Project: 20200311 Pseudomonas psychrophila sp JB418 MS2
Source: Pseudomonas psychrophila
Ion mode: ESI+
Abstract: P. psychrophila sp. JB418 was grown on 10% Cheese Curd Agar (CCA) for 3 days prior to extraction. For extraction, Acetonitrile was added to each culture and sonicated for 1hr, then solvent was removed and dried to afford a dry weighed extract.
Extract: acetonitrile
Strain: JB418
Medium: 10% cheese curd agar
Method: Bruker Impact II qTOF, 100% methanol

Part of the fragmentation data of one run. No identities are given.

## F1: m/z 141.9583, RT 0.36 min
5-30%: 56.942 73.065 74.953 96.079 97.067 97.991 98.975 113.964 140.069 | >30%: 84.959

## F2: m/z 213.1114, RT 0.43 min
>30%: 83.085 84.959 87.045 114.985 125.984 127.004 155.007 168.071 172.991 211.148

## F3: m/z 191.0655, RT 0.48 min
5-30%: 100.992 104.010 111.014 121.028 132.003 147.119 | >30%: 80.991 84.960 135.044 149.022

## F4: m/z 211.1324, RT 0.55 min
>30%: 67.055 70.063 98.063 108.987 126.970 149.059 150.021 155.154 168.950 183.147

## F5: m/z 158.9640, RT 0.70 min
<5%: 71.952 72.081 81.047 84.079 84.962 | 5-30%: 82.058 83.059 98.978 110.072 | >30%: 90.977

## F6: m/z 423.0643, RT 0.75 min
<5%: 80.948 367.112 | 5-30%: 135.002 366.109 | >30%: 365.105

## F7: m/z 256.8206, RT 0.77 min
<5%: 104.107 125.071 167.118 | 5-30%: 194.128 196.116 237.135 255.164 | >30%: 195.113 254.161

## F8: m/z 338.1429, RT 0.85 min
5-30%: 135.004 157.088 188.034 191.066 206.010 207.103 229.031 247.066 321.118 | >30%: 338.143

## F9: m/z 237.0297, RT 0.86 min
5-30%: 120.961 136.076 145.068 | >30%: 72.937 74.952 91.052 97.030 98.977 116.962 124.991

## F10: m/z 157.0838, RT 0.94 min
5-30%: 56.965 66.985 71.951 83.007 92.013 100.991 146.996 155.001 | >30%: 110.975 128.986

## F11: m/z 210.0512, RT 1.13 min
>30%: 89.061 98.977 100.992 120.044 148.086 149.021 149.060 165.911 188.012 210.050

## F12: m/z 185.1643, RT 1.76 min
5-30%: 72.937 83.047 86.965 90.948 97.969 98.975 100.990 104.012 129.941 | >30%: 84.960

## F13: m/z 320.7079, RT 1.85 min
5-30%: 158.092 173.051 175.118 184.952 191.953 231.070 | >30%: 86.097 155.081 157.082 186.125

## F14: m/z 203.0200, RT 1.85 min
>30%: 84.959 97.968 116.935 118.944 124.073 132.081 141.056 141.087 156.000 201.114

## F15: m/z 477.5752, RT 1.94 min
5-30%: 253.117 393.874 402.208 417.715 418.213 422.881 423.215 471.573 471.902 | >30%: 477.574

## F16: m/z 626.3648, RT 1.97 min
5-30%: 499.182 507.329 549.643 549.984 550.309 582.999 583.335 583.674 | >30%: 582.667 626.367

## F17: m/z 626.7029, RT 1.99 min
<5%: 72.081 489.029 520.024 | 5-30%: 231.170 549.646 549.980 582.669 583.000 583.336 | >30%: 626.701

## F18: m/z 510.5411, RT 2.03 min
5-30%: 183.113 380.223 | >30%: 72.080 86.098 102.054 132.102 133.105 231.171 413.734 453.253

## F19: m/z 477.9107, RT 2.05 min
>30%: 379.445 382.256 393.867 398.376 409.698 435.492 451.242 466.252 476.251 477.911

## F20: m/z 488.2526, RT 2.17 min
5-30%: 85.027 86.098 222.987 341.178 342.187 355.966 356.907 393.691 425.031 | >30%: 488.256

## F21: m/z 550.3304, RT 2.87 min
5-30%: 80.950 328.922 372.079 432.207 454.355 454.889 464.174 547.944 | >30%: 157.085 550.333

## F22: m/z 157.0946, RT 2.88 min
5-30%: 56.965 57.935 83.057 84.959 102.944 106.990 113.988 154.963 | >30%: 72.936 98.976

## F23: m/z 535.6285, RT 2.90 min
5-30%: 72.081 304.149 433.457 434.691 441.929 448.775 509.915 516.253 | >30%: 529.283 535.627

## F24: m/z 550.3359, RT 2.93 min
5-30%: 148.968 235.114 261.141 297.188 416.424 451.070 498.349 508.019 508.904 | >30%: 550.333

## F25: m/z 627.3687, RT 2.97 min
5-30%: 199.107 354.782 411.260 448.756 484.346 523.981 545.135 549.637 | >30%: 135.002 627.373

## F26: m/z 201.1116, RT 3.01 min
5-30%: 81.070 97.970 98.972 113.964 113.986 114.983 123.082 143.007 158.972 | >30%: 84.960

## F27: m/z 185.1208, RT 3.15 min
5-30%: 55.934 56.942 71.930 72.938 98.975 113.965 126.967 173.021 | >30%: 84.960 97.969

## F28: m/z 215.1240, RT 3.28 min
5-30%: 92.902 98.975 100.018 100.991 165.006 185.926 | >30%: 56.964 72.937 84.960 110.977

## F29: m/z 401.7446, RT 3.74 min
5-30%: 133.074 157.084 221.097 261.985 268.978 334.733 336.105 383.017 | >30%: 84.080 401.741

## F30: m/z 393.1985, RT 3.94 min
>30%: 70.064 84.044 84.080 86.096 102.055 149.023 244.130 304.806 391.212 391.686

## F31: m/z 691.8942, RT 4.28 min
5-30%: 509.785 549.646 | >30%: 549.979 582.670 583.001 583.339 620.698 621.030 687.635 691.896

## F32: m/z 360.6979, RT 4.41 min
>30%: 70.065 75.061 86.097 89.059 130.048 207.022 221.097 232.111 322.190 359.182

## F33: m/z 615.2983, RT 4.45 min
5-30%: 389.679 453.245 473.224 492.251 492.752 507.252 507.755 613.343 | >30%: 472.218 472.720

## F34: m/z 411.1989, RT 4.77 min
>30%: 86.097 104.051 112.086 155.143 209.075 296.201 339.207 363.151 365.863 409.223

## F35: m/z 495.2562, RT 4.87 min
>30%: 86.096 89.060 102.053 154.049 155.101 283.264 300.121 328.115 435.274 493.246

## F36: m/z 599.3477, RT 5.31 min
5-30%: 70.065 230.113 296.197 331.161 342.181 376.223 377.227 411.741 474.278 | >30%: 473.275

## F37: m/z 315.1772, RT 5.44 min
5-30%: 67.054 81.068 85.101 91.055 97.066 131.000 139.110 143.037 221.193 | >30%: 315.178

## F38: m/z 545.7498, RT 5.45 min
5-30%: 397.295 | >30%: 124.082 144.076 371.161 399.677 414.178 542.339 543.266 543.383 545.746

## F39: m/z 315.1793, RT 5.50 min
5-30%: 67.054 81.070 85.065 91.055 95.050 113.060 121.064 229.073 | >30%: 95.086 315.178

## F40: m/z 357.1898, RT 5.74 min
>30%: 67.055 69.070 71.085 78.984 81.071 83.085 105.034 123.118 313.025 327.178

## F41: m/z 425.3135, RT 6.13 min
>30%: 69.073 99.081 175.132 179.003 196.026 213.144 247.120 261.112 284.134 291.115

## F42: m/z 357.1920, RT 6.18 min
<5%: 163.075 297.164 355.280 | 5-30%: 327.177 | >30%: 355.209 357.188

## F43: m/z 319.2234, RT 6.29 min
<5%: 89.061 151.095 155.068 179.105 185.154 225.056 261.110 263.119 | 5-30%: 317.207 | >30%: 319.225

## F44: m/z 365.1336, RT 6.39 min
<5%: 223.071 312.099 363.296 | 5-30%: 89.059 101.061 305.245 329.251 363.178 363.250 | >30%: 365.137

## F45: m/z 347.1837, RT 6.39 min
5-30%: 69.069 97.100 101.061 103.022 163.074 191.036 345.221 | >30%: 79.053 95.085 347.181

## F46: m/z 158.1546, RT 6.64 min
5-30%: 72.077 72.937 91.056 105.076 116.985 138.023 | >30%: 71.952 74.937 77.038 98.976

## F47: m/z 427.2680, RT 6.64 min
5-30%: 123.041 139.112 213.144 299.086 301.997 309.092 317.197 367.175 425.281 | >30%: 427.267

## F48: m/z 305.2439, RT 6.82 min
5-30%: 83.084 85.065 123.039 123.116 146.128 154.156 167.088 271.159 303.152 | >30%: 305.246

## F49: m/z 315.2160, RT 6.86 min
>30%: 67.055 69.069 71.085 84.959 91.054 95.050 95.086 173.048 219.195 315.213

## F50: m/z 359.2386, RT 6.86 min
5-30%: 67.054 69.070 78.000 81.070 97.064 133.068 201.081 311.185 357.186 | >30%: 359.240

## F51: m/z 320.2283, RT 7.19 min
5-30%: 127.042 171.137 179.108 270.279 303.231 317.136 317.169 318.138 | >30%: 318.299 320.228

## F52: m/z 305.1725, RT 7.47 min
>30%: 59.050 69.068 81.070 83.085 84.088 91.056 95.086 131.084 135.117 305.175

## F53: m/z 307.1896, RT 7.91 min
<5%: 149.095 286.108 305.289 | 5-30%: 90.976 247.169 293.209 305.170 305.209 | >30%: 305.245 307.189

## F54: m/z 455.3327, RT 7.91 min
5-30%: 71.084 95.084 124.962 140.067 155.012 212.087 277.716 314.280 | >30%: 239.161 313.275

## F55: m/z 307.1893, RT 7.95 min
<5%: 107.049 195.115 269.197 291.195 | 5-30%: 293.209 304.302 305.175 305.211 | >30%: 305.245 307.188

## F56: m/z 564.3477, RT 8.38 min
5-30%: 89.059 133.087 144.076 177.111 319.251 320.223 353.202 384.239 543.464 | >30%: 564.349

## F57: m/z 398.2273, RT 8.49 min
5-30%: 196.177 197.042 267.122 | >30%: 83.085 95.086 152.066 181.094 269.149 333.113 398.226

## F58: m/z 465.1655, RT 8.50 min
5-30%: 244.140 261.147 | >30%: 243.136 465.165

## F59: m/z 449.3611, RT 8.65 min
<5%: 89.058 105.069 115.074 184.070 267.170 289.093 301.163 305.117 | 5-30%: 337.235 | >30%: 449.360

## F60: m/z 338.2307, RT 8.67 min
5-30%: 125.022 139.036 235.168 265.177 335.245 336.253 | >30%: 249.183 335.219 336.221 338.232

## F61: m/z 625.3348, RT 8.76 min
<5%: 211.094 286.154 316.165 373.197 445.220 446.227 447.229 569.270 | 5-30%: 623.319 | >30%: 625.334

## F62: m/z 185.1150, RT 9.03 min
>30%: 57.935 69.070 72.937 75.944 84.959 106.905 116.971 118.967 126.967 130.951

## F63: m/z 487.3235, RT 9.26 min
5-30%: 89.060 95.084 111.118 122.105 165.040 207.104 237.043 279.055 416.355 | >30%: 487.323

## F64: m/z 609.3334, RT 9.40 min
5-30%: 607.324 | >30%: 609.339

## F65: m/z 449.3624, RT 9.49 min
<5%: 260.105 319.223 338.241 387.149 428.141 446.284 446.793 447.794 | 5-30%: 337.236 | >30%: 449.362

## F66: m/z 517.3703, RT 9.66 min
<5%: 71.085 123.119 143.019 228.095 305.245 417.240 515.367 | 5-30%: 449.360 450.364 | >30%: 517.370

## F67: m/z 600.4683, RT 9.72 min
>30%: 89.061 155.010 173.155 177.130 207.099 227.204 263.162 317.206 341.303 598.878

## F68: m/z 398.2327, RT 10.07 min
5-30%: 150.027 191.009 281.178 311.292 | >30%: 149.024 184.074 240.101 267.091 268.097 398.230

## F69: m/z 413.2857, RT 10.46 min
5-30%: 81.071 109.102 156.138 170.011 189.016 301.108 344.223 402.179 | >30%: 80.948 413.289

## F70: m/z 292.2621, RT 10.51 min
>30%: 67.052 81.070 90.977 95.085 121.104 226.924 237.136 263.151 278.179 290.282

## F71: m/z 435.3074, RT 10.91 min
5-30%: 89.060 95.087 121.104 224.153 432.310 433.267 433.332 433.361 | >30%: 173.013 435.306

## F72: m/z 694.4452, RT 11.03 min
>30%: 115.074 177.115 188.105 333.223 659.949 690.865 691.144 692.441 692.502 694.444

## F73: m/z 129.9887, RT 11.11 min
5-30%: 62.928 73.027 85.049 86.094 87.054 89.116 103.956 118.961 121.967 | >30%: 88.112

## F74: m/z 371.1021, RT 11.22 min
5-30%: 129.988 266.998 286.011 299.058 324.326 325.332 368.455 | >30%: 73.046 368.424 369.428

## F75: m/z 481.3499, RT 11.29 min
<5%: 90.976 129.988 171.101 329.173 369.225 415.274 479.321 | 5-30%: 479.347 479.378 | >30%: 481.352

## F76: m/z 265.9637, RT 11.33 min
<5%: 62.981 81.073 125.097 | 5-30%: 69.070 85.998 90.978 147.999 156.986 264.198 | >30%: 129.988

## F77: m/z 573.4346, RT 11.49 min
<5%: 133.085 199.097 265.959 405.228 482.382 539.351 570.449 | 5-30%: 129.988 571.420 | >30%: 573.432

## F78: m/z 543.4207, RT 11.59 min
<5%: 165.166 250.158 502.422 540.557 | 5-30%: 540.351 540.858 541.376 541.410 541.445 | >30%: 543.421

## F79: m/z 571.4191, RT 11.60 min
<5%: 287.148 460.231 568.384 568.887 569.320 569.399 569.435 569.472 | >30%: 571.418

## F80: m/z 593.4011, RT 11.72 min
<5%: 129.990 265.962 323.127 481.281 482.277 517.336 591.882 | 5-30%: 590.440 591.405 | >30%: 593.403

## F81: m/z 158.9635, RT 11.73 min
5-30%: 132.986 147.077 148.101 | >30%: 64.976 90.977 112.998 120.084 126.966 143.075 157.076

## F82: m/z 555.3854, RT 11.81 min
<5%: 350.226 421.234 425.422 | 5-30%: 90.975 107.967 129.990 552.393 553.370 553.417 | >30%: 555.387

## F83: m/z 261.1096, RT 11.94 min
5-30%: 81.068 129.988 134.070 135.120 179.180 188.106 194.115 | >30%: 90.977 259.118 259.153

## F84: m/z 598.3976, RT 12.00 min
<5%: 89.059 113.132 166.090 210.120 226.949 429.278 557.478 595.343 595.390 | >30%: 598.397

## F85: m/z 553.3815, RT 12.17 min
<5%: 349.010 355.071 371.232 471.349 550.397 551.292 551.350 551.454 | 5-30%: 551.391 | >30%: 553.380

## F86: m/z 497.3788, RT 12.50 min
5-30%: 158.962 226.953 343.987 427.265 495.250 495.367 495.826 | >30%: 101.069 495.400 497.383

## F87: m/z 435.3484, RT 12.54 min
>30%: 129.988 135.004 232.091 265.960 337.238 362.304 371.165 433.206 433.276 435.344

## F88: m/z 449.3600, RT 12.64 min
5-30%: 60.043 142.938 148.926 304.243 337.233 385.176 422.356 447.209 447.290 | >30%: 449.359

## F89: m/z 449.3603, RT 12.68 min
<5%: 85.997 129.987 185.154 187.162 337.262 343.223 385.177 | 5-30%: 337.234 447.293 | >30%: 449.359

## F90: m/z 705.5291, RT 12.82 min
5-30%: 111.045 129.991 225.145 327.184 343.212 419.268 668.474 671.446 702.503 | >30%: 705.526

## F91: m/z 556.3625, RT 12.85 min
5-30%: 85.997 184.993 225.101 337.232 553.374 553.446 554.369 | >30%: 129.988 449.360 450.367

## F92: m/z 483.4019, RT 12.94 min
5-30%: 89.061 167.092 183.097 215.090 285.022 481.261 481.303 481.355 481.384 | >30%: 483.402

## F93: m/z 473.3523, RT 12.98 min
5-30%: 320.262 341.153 387.220 431.385 471.491 471.847 | >30%: 470.294 470.395 471.336 471.369

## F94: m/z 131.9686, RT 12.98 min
5-30%: 64.928 67.042 69.052 73.026 77.041 91.053 94.066 106.068 130.066 | >30%: 62.929

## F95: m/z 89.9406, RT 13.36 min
5-30%: 55.933 57.936 59.929 61.927 69.936 70.942 71.929 82.937 | >30%: 72.937 81.938

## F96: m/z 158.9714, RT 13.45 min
<5%: 83.930 | 5-30%: 55.934 69.934 70.942 70.957 74.933 89.940 98.975 | >30%: 71.929 72.937

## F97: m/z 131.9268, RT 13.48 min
5-30%: 67.934 70.958 91.903 100.956 116.932 | >30%: 72.937 90.903 92.901 113.964 128.951

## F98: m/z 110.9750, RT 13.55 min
<5%: 99.948 101.945 | 5-30%: 55.934 70.958 71.930 77.999 87.004 96.009 98.006 | >30%: 72.937

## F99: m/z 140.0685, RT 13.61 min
5-30%: 65.940 68.936 74.952 83.930 | >30%: 55.934 56.942 67.934 71.929 72.938 84.960

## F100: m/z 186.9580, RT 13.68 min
>30%: 72.936 84.960 97.969 100.932 105.935 113.963 116.952 118.943 145.929 163.940

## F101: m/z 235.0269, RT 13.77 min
>30%: 84.959 132.977 137.967 141.013 159.011 173.048 183.911 189.020 213.921 221.010

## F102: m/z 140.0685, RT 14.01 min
5-30%: 71.952 98.976 | >30%: 55.934 56.942 67.935 71.929 72.936 78.985 83.928 84.959

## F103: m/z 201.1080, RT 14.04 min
5-30%: 74.954 102.947 | >30%: 55.934 70.958 71.929 72.937 84.960 97.968 113.964 114.984

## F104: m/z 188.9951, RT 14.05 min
5-30%: 119.002 163.940 | >30%: 72.937 74.952 84.960 97.969 105.935 118.943 128.950 145.930
